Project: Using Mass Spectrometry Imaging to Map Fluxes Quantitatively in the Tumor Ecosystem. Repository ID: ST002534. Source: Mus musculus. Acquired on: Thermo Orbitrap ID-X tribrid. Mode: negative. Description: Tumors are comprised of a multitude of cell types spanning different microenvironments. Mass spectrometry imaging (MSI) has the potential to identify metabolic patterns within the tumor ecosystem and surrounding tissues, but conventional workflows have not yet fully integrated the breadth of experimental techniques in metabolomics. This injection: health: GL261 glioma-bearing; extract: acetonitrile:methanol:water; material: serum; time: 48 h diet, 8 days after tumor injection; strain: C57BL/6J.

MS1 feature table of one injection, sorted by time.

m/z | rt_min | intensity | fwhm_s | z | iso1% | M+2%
91.024 | 9.03 | 3.2e3 | 22 | - | - | -
528.865 | 9.03 | 2.8e3 | 75 | - | - | -
748.779 | 9.06 | 6.9e3 | 61 | - | - | -
305.876 | 9.06 | 4.7e3 | 18 | - | - | -
281.934 | 9.06 | 3.4e3 | 117 | - | - | -
156.943 | 9.10 | 1.9e4 | 40 | - | - | -
612.760 | 9.10 | 1.7e4 | 13 | 1 | 22 | 39
616.762 | 9.10 | 7.4e3 | 13 | - | - | -
461.867 | 9.10 | 6.5e3 | 155 | - | - | -
255.227 | 9.10 | 4.3e3 | 48 | - | - | -
561.823 | 9.10 | 3.8e3 | 66 | - | - | -
80.965 | 9.10 | 3.3e3 | 22 | - | - | -
392.878 | 9.14 | 7.2e4 | 162 | - | - | -
156.944 | 9.14 | 1.7e4 | 33 | - | - | -
350.912 | 9.14 | 6.7e3 | 24 | - | - | -
564.842 | 9.14 | 5.3e3 | 172 | - | - | -
305.878 | 9.14 | 5.0e3 | 16 | - | - | -
737.789 | 9.14 | 4.6e3 | 29 | - | - | -
352.900 | 9.14 | 4.5e3 | 68 | - | - | -
83.026 | 9.14 | 3.7e3 | 15 | - | - | -
557.837 | 9.14 | 3.0e3 | 40 | - | - | -
238.928 | 9.14 | 2.9e3 | 59 | - | - | -
403.833 | 9.21 | 2.2e4 | 9 | - | - | -
94.991 | 9.21 | 3.5e3 | 20 | - | - | -
256.902 | 9.25 | 6.9e3 | 22 | - | - | -
326.348 | 9.25 | 5.1e3 | 44 | - | - | -
312.904 | 9.25 | 3.2e3 | 13 | - | - | -
93.010 | 9.25 | 3.1e3 | 35 | - | - | -
326.846 | 9.29 | 2.9e4 | 33 | 2 | 25 | -
191.022 | 9.29 | 1.2e4 | 22 | - | - | -
256.905 | 9.29 | 6.2e3 | 75 | - | - | -
279.236 | 9.29 | 6.1e3 | 33 | - | - | -
567.886 | 9.29 | 4.5e3 | 113 | - | - | -
98.957 | 9.29 | 4.5e3 | 44 | - | - | -
414.829 | 9.29 | 4.4e3 | 20 | - | - | -
315.861 | 9.29 | 3.4e3 | 39 | - | - | -
254.982 | 9.29 | 3.2e3 | 9 | - | - | -
315.864 | 9.29 | 3.1e3 | 15 | - | - | -
207.015 | 9.29 | 2.7e3 | 15 | - | - | -
350.935 | 9.32 | 6.5e3 | 46 | - | - | -
334.835 | 9.32 | 4.1e3 | 48 | - | - | -
255.227 | 9.32 | 4.1e3 | 40 | - | - | -
342.323 | 9.32 | 3.0e3 | 18 | - | - | -
607.766 | 9.32 | 2.7e3 | 37 | - | - | -
174.962 | 9.36 | 3.1e4 | 39 | - | - | -
625.777 | 9.36 | 4.2e3 | 15 | - | - | -
176.938 | 9.36 | 2.7e3 | 88 | - | - | -
325.848 | 9.40 | 4.9e3 | 51 | - | - | -
394.838 | 9.40 | 4.6e3 | 80 | - | - | -
476.003 | 9.40 | 3.5e3 | 20 | - | - | -
616.771 | 9.40 | 3.4e3 | 13 | - | - | -
331.343 | 9.40 | 2.8e3 | 77 | - | - | -
91.031 | 9.43 | 2.4e4 | 51 | - | - | -
78.958 | 9.43 | 7.7e3 | 15 | - | - | -
130.089 | 9.43 | 5.3e3 | 31 | - | - | -
358.907 | 9.43 | 2.7e3 | 114 | - | - | -
156.950 | 9.47 | 2.9e4 | 68 | - | - | -
78.960 | 9.47 | 1.4e4 | 20 | - | - | -
629.986 | 9.47 | 1.1e4 | 20 | - | - | -
281.251 | 9.47 | 9.5e3 | 11 | - | - | -
89.026 | 9.47 | 5.9e3 | 28 | - | - | -
454.021 | 9.47 | 5.5e3 | 17 | - | - | -
92.036 | 9.47 | 4.9e3 | 28 | - | - | -
653.932 | 9.47 | 3.1e3 | 20 | - | - | -
651.968 | 9.47 | 3.0e3 | 20 | - | - | -
162.983 | 9.50 | 1.2e5 | 76 | - | - | -
403.833 | 9.50 | 1.0e4 | 11 | - | - | -
327.349 | 9.50 | 4.8e3 | 20 | - | - | -
92.036 | 9.50 | 4.7e3 | 49 | - | - | -
805.951 | 9.50 | 4.5e3 | 22 | - | - | -
312.901 | 9.58 | 6.9e3 | 157 | - | - | -
87.009 | 9.58 | 3.3e3 | 13 | - | - | -
432.299 | 9.58 | 2.7e3 | 68 | - | - | -
112.938 | 9.61 | 6.5e4 | 7 | - | - | -
274.883 | 9.61 | 4.0e4 | 88 | - | - | -
194.929 | 9.61 | 1.6e4 | 36 | - | - | -
116.929 | 9.61 | 1.1e4 | 53 | - | - | -
272.933 | 9.61 | 7.3e3 | 99 | - | - | -
570.828 | 9.61 | 2.9e3 | 72 | - | - | -
96.970 | 9.65 | 3.0e3 | 27 | - | - | -
760.904 | 9.69 | 1.2e4 | 170 | - | - | -
350.909 | 9.69 | 7.0e3 | 40 | - | - | -
114.934 | 9.69 | 3.5e3 | 11 | - | - | -
288.901 | 9.72 | 1.1e4 | 13 | - | - | -
116.073 | 9.72 | 6.5e3 | 36 | - | - | -
255.226 | 9.72 | 4.4e3 | 33 | - | - | -
666.859 | 9.76 | 6.4e3 | 71 | - | - | -
254.984 | 9.76 | 5.8e3 | 13 | - | - | -
114.933 | 9.76 | 3.9e3 | 16 | - | - | -
351.314 | 9.76 | 2.8e3 | 37 | - | - | -
156.950 | 9.80 | 2.6e4 | 16 | - | - | -
78.960 | 9.80 | 1.4e4 | 11 | - | - | -
254.982 | 9.80 | 9.1e3 | 13 | - | - | -
116.929 | 9.80 | 5.9e3 | 44 | - | - | -
174.962 | 9.83 | 2.9e4 | 27 | - | - | -
156.951 | 9.83 | 2.0e4 | 29 | - | - | -
350.935 | 9.83 | 5.8e3 | 45 | - | - | -
93.010 | 9.83 | 4.8e3 | 18 | - | - | -
261.002 | 9.83 | 4.8e3 | 13 | - | - | -
255.243 | 9.83 | 4.6e3 | 18 | - | - | -
